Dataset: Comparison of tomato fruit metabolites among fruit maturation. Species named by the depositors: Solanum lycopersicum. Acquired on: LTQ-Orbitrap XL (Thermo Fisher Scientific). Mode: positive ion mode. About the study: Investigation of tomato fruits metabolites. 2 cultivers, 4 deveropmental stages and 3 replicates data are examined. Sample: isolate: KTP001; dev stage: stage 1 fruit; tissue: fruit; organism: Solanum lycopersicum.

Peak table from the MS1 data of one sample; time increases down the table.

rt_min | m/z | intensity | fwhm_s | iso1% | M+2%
56.93 | 199.279 | 7.0e4 | 15 | - | -
56.93 | 578.382 | 4.3e4 | 21 | - | -
56.96 | 578.330 | 4.3e4 | 17 | - | -
56.96 | 717.526 | 3.9e4 | 175 | - | -
57.00 | 107.070 | 6.7e4 | 55 | - | -
57.00 | 289.274 | 4.5e4 | 48 | - | -
57.03 | 199.281 | 6.5e4 | 17 | - | -
57.06 | 327.087 | 5.9e4 | 17 | - | -
57.06 | 578.215 | 3.4e4 | 10 | - | -
57.06 | 578.286 | 3.1e4 | 34 | - | -
57.09 | 578.144 | 3.3e4 | 21 | - | -
57.19 | 534.937 | 3.2e4 | 13 | - | -
57.22 | 578.225 | 3.9e4 | 13 | - | -
57.25 | 578.417 | 3.4e4 | 33 | - | -
57.35 | 578.275 | 4.8e4 | 38 | - | -
57.35 | 578.320 | 4.3e4 | 6 | - | -
57.35 | 578.390 | 3.5e4 | 10 | - | -
57.38 | 327.072 | 4.8e4 | 15 | - | -
57.41 | 327.068 | 4.2e4 | 12 | - | -
57.41 | 578.108 | 3.2e4 | 21 | - | -
57.44 | 578.246 | 3.4e4 | 17 | - | -
57.44 | 578.214 | 3.3e4 | 12 | - | -
57.47 | 235.175 | 5.2e4 | 77 | - | -
57.57 | 578.452 | 3.6e4 | 40 | - | -
57.60 | 716.523 | 8.9e4 | 264 | - | -
57.63 | 280.263 | 9.9e4 | 36 | 32 | -
57.70 | 268.263 | 1.9e5 | 19 | 20 | -
57.70 | 578.496 | 3.1e4 | 19 | - | -
57.73 | 327.086 | 5.6e4 | 10 | - | -
57.73 | 578.423 | 4.3e4 | 15 | - | -
57.79 | 327.075 | 6.0e4 | 17 | - | -
57.86 | 143.034 | 5.3e4 | 10 | - | -
57.86 | 578.442 | 3.6e4 | 19 | - | -
57.89 | 301.165 | 3.8e4 | 31 | - | -
57.89 | 130.526 | 3.3e4 | 17 | - | -
57.96 | 235.170 | 3.3e4 | 38 | - | -
57.99 | 248.113 | 4.1e4 | 301 | - | -
58.02 | 578.402 | 3.2e4 | 23 | - | -
58.05 | 327.057 | 6.2e4 | 17 | - | -
58.11 | 327.069 | 5.0e4 | 10 | - | -
58.15 | 199.271 | 6.4e4 | 15 | - | -
58.15 | 578.321 | 4.1e4 | 17 | - | -
58.21 | 327.079 | 4.0e4 | 12 | - | -
58.21 | 307.990 | 3.3e4 | 8 | - | -
58.24 | 126.055 | 4.9e4 | 323 | - | -
58.27 | 235.176 | 6.7e4 | 8 | - | -
58.34 | 199.273 | 6.8e4 | 44 | - | -
58.34 | 578.559 | 3.3e4 | 52 | - | -
58.46 | 578.237 | 3.7e4 | 10 | - | -
58.46 | 578.272 | 3.6e4 | 57 | - | -
58.50 | 327.090 | 5.2e4 | 29 | - | -
58.50 | 578.203 | 4.8e4 | 12 | - | -
58.53 | 327.095 | 5.4e4 | 36 | - | -
58.56 | 235.188 | 4.0e4 | 34 | - | -
58.56 | 818.914 | 3.6e4 | 10 | - | -
58.59 | 804.604 | 9.8e4 | 55 | 48 | -
58.59 | 489.227 | 3.8e4 | 19 | 30 | -
58.62 | 463.131 | 1.6e5 | 19 | 30 | 20
58.62 | 111.020 | 4.8e4 | 40 | - | -
58.66 | 371.101 | 3.8e4 | 19 | - | -
58.69 | 445.120 | 7.7e4 | 19 | - | -
58.69 | 480.157 | 3.2e4 | 19 | - | -
58.72 | 578.098 | 3.4e4 | 13 | - | -
58.75 | 199.276 | 5.2e4 | 11 | - | -
58.75 | 235.190 | 3.2e4 | 15 | - | -
58.78 | 761.582 | 9.2e4 | 54 | - | -
58.82 | 718.558 | 4.3e4 | 25 | - | -
58.85 | 540.612 | 4.3e4 | 11 | - | -
58.85 | 534.937 | 3.4e4 | 30 | - | -
58.88 | 327.069 | 4.0e4 | 6 | - | -
58.88 | 311.294 | 3.1e4 | 27 | - | -
58.91 | 578.423 | 4.3e4 | 11 | - | -
58.94 | 578.312 | 3.7e4 | 13 | - | -
58.98 | 199.272 | 6.6e4 | 49 | - | -
58.98 | 578.495 | 4.0e4 | 15 | - | -
59.07 | 327.085 | 4.3e4 | 9 | - | -
59.07 | 578.326 | 3.2e4 | 17 | - | -
59.13 | 540.947 | 3.2e4 | 64 | - | -
59.19 | 760.578 | 2.4e5 | 56 | - | -
59.19 | 611.473 | 4.4e4 | 52 | - | -
59.19 | 535.271 | 3.1e4 | 102 | - | -
59.22 | 578.173 | 3.4e4 | 16 | - | -
59.25 | 586.480 | 4.0e4 | 55 | - | -
59.31 | 327.107 | 5.1e4 | 13 | - | -
59.31 | 641.271 | 4.7e4 | 37 | - | -
59.34 | 811.418 | 6.9e4 | 85 | - | -
59.34 | 699.525 | 3.1e4 | 51 | - | -
59.37 | 199.263 | 6.2e4 | 9 | - | -
59.37 | 542.453 | 3.4e4 | 61 | - | -
59.40 | 235.175 | 6.6e4 | 28 | - | -
59.40 | 674.532 | 4.8e4 | 54 | - | -
59.40 | 578.338 | 3.5e4 | 16 | - | -
59.43 | 578.226 | 3.6e4 | 30 | - | -
59.46 | 523.420 | 5.7e4 | 59 | - | -
59.46 | 190.067 | 3.2e4 | 51 | - | -
59.49 | 655.499 | 4.0e4 | 58 | - | -
59.52 | 230.102 | 2.1e5 | 1312 | - | -
59.52 | 235.184 | 8.6e4 | 55 | 14 | -
59.52 | 327.074 | 5.7e4 | 9 | - | -
59.52 | 578.370 | 3.4e4 | 12 | - | -
